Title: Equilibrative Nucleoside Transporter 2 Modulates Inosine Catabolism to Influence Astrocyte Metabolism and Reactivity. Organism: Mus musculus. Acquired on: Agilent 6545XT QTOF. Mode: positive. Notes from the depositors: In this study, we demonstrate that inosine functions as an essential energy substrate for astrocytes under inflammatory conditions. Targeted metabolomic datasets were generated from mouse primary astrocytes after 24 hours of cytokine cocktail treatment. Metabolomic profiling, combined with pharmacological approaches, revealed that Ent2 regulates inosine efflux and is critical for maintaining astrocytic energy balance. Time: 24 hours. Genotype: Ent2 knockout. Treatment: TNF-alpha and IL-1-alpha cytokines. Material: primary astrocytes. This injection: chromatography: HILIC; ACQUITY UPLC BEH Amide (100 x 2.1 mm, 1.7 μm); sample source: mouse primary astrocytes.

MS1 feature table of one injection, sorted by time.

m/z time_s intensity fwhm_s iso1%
247.074 111 6.1e2 12 -
93.070 111 5.5e2 17 -
119.087 111 5.2e2 10 -
99.044 111 4.7e2 18 -
155.071 111 4.5e2 16 -
70.066 111 3.9e2 22 -
211.134 111 3.7e2 13 -
175.002 111 1.2e3 5 -
101.060 111 5.4e2 18 -
83.085 111 5.1e2 5 -
118.122 111 5.0e2 8 -
100.076 111 4.7e2 8 -
222.113 111 4.5e2 17 -
157.134 111 3.8e2 5 -
180.102 111 3.1e2 7 -
103.086 112 1.4e3 7 -
104.071 112 1.2e3 9 -
196.144 112 1.1e3 7 -
189.073 112 6.0e2 3 -
290.123 112 5.8e2 6 -
100.112 112 4.8e2 4 -
55.054 112 4.3e2 8 -
196.169 112 3.9e2 3 -
169.133 112 3.2e2 10 -
272.185 112 1.1e3 6 -
97.065 112 9.9e2 19 -
253.062 112 7.3e2 3 -
85.051 112 5.9e2 3 -
109.101 112 5.7e2 17 -
240.101 112 4.9e2 5 -
179.117 112 4.7e2 4 -
158.027 112 3.4e2 7 -
75.055 112 3.4e2 9 -
213.069 113 1.1e3 3 -
80.948 113 9.7e2 3 -
239.015 113 8.1e2 9 -
96.922 113 6.7e2 3 -
116.053 113 6.3e2 8 -
112.076 113 5.5e2 14 -
299.016 113 3.6e2 3 -
120.020 113 1.0e3 6 -
112.895 113 9.1e2 2 -
129.102 113 8.1e2 10 -
399.347 113 8.1e2 11 -
244.011 113 6.7e2 5 -
159.059 113 6.4e2 2 -
185.165 113 6.1e2 4 -
425.362 113 5.1e2 19 -
207.026 113 5.0e2 2 -
225.035 113 4.9e2 2 -
330.057 113 4.8e2 4 -
183.102 113 4.5e2 20 -
165.009 113 4.2e2 3 -
99.055 113 4.0e2 5 -
149.024 114 1.1e3 2 -
201.088 114 9.1e2 4 -
181.999 114 8.9e2 3 -
118.065 114 8.3e2 2 -
183.996 114 7.4e2 2 -
391.284 114 6.8e2 7 -
141.010 114 6.5e2 3 -
183.021 114 4.1e2 2 -
713.065 114 1.3e3 4 -
444.056 114 1.1e3 4 -
715.062 114 7.5e2 4 -
709.071 114 4.5e2 3 -
717.059 114 4.5e2 3 -
345.002 114 3.5e2 2 -
446.052 115 1.2e3 6 -
391.053 115 1.0e3 6 -
711.067 115 8.9e2 4 -
499.056 115 8.2e2 4 -
448.050 115 7.9e2 4 -
497.059 115 6.7e2 4 -
501.053 115 5.7e2 5 -
442.058 115 5.2e2 2 -
393.050 116 8.8e2 9 -
395.047 116 6.2e2 4 -
553.057 116 3.4e2 10 -
336.053 117 1.2e3 14 -
552.059 117 4.8e2 10 -
389.056 117 4.4e2 8 -
365.550 117 3.2e2 2 -
342.044 118 7.7e2 14 -
1190.091 118 3.4e2 9 -
1198.079 119 3.7e2 9 -
200.042 119 3.2e2 2 -
1196.082 120 6.0e2 11 -
124.041 121 1.1e3 15 -
1192.088 121 5.3e2 10 -
249.070 121 4.2e2 13 -
143.064 122 1.1e3 13 -
90.061 123 1.0e3 13 -
1194.085 123 5.8e2 12 -
126.037 123 6.1e2 12 -
234.041 124 7.6e2 14 -
230.046 124 1.5e3 12 -
71.037 124 1.1e3 14 -
194.070 124 7.2e2 13 -
73.034 124 3.5e2 13 -
196.067 125 9.3e2 11 -
289.040 125 7.7e2 12 -
246.170 125 6.8e2 6 -
107.087 126 8.9e2 17 -
85.910 126 5.0e2 30 -
236.999 126 4.9e2 5 -
95.024 126 4.6e2 4 -
186.954 126 6.3e2 5 -
197.973 126 5.3e2 5 -
291.999 126 5.1e2 5 -
199.970 126 5.1e2 6 -
123.117 126 4.9e2 22 -
347.000 126 4.4e2 4 -
235.002 126 3.8e2 3 -
360.976 126 3.7e2 3 -
285.101 126 3.4e2 3 -
126.020 126 3.0e2 4 -
81.913 126 2.8e2 3 -
149.024 127 1.4e3 14 -
83.911 127 1.4e3 26 -
119.035 127 9.3e2 6 -
125.071 127 7.4e2 23 -
290.002 127 7.3e2 5 -
345.002 127 6.7e2 5 -
94.040 127 5.8e2 8 -
288.005 127 5.3e2 5 -
202.927 127 5.1e2 4 -
185.993 127 4.5e2 5 -
93.019 127 4.1e2 4 -
170.118 127 3.8e2 14 -
200.038 127 3.7e2 3 -
154.042 127 3.3e2 3 -
343.005 127 9.8e2 5 -
95.086 127 8.4e2 22 -
110.045 127 7.7e2 6 -
153.091 127 5.8e2 22 -
188.951 127 5.6e2 6 -
111.044 127 5.3e2 24 -
425.362 127 5.1e2 20 -
274.085 127 5.1e2 3 -
142.122 127 4.2e2 14 -
347.960 127 3.9e2 3 -
341.007 127 3.9e2 4 -
399.346 128 1.2e3 20 -
204.925 128 6.2e2 4 -
99.044 128 5.9e2 3 -
83.085 128 5.1e2 17 -
358.978 128 3.8e2 3 -
244.154 128 3.4e2 5 -
349.956 128 2.9e2 3 -
123.081 128 1.3e3 45 -
114.066 128 9.1e2 8 -
124.076 128 7.1e2 13 -
109.101 128 6.8e2 22 -
616.405 128 5.0e2 8 -
129.102 128 5.0e2 24 -
71.086 128 4.0e2 4 -
156.139 129 4.3e2 21 -
135.081 129 3.6e2 10 -
117.110 129 3.4e2 6 -
226.180 129 3.2e2 5 -
318.939 129 2.7e2 6 -
313.096 129 6.3e2 7 -
121.101 129 6.0e2 27 -
108.044 129 4.4e2 6 -
155.107 129 4.1e2 11 -
114.092 129 3.8e2 9 -
637.383 129 3.6e2 5 -
402.233 129 2.7e2 4 -
97.065 130 1.5e3 23 -
427.377 130 8.2e2 21 -
112.076 130 5.2e2 9 -
112.095 130 3.3e2 7 -
237.192 130 3.2e2 11 -
96.922 130 7.0e2 14 -
199.982 130 5.5e2 7 -
82.945 130 4.7e2 12 -
98.007 130 4.4e2 5 -
154.086 130 2.8e2 5 -
151.087 130 2.7e2 3 -
74.060 131 4.3e2 6 -
173.090 131 4.1e2 4 -
102.091 131 3.6e2 5 -
85.028 131 7.4e2 8 -
171.058 131 4.2e2 3 -
113.071 131 3.6e2 4 -
199.091 131 3.6e2 6 -
82.914 131 3.1e2 3 -
110.035 132 1.1e3 10 -
140.016 132 1.1e3 5 -
73.011 132 1.0e3 4 -
179.079 132 8.1e2 5 -
210.050 132 5.6e2 6 -
183.102 132 4.9e2 22 -
90.037 132 4.8e2 3 -
190.015 132 4.5e2 6 -
89.042 132 4.4e2 8 -
70.065 132 1.4e3 10 -
216.116 132 1.3e3 7 -
79.054 132 1.1e3 10 -
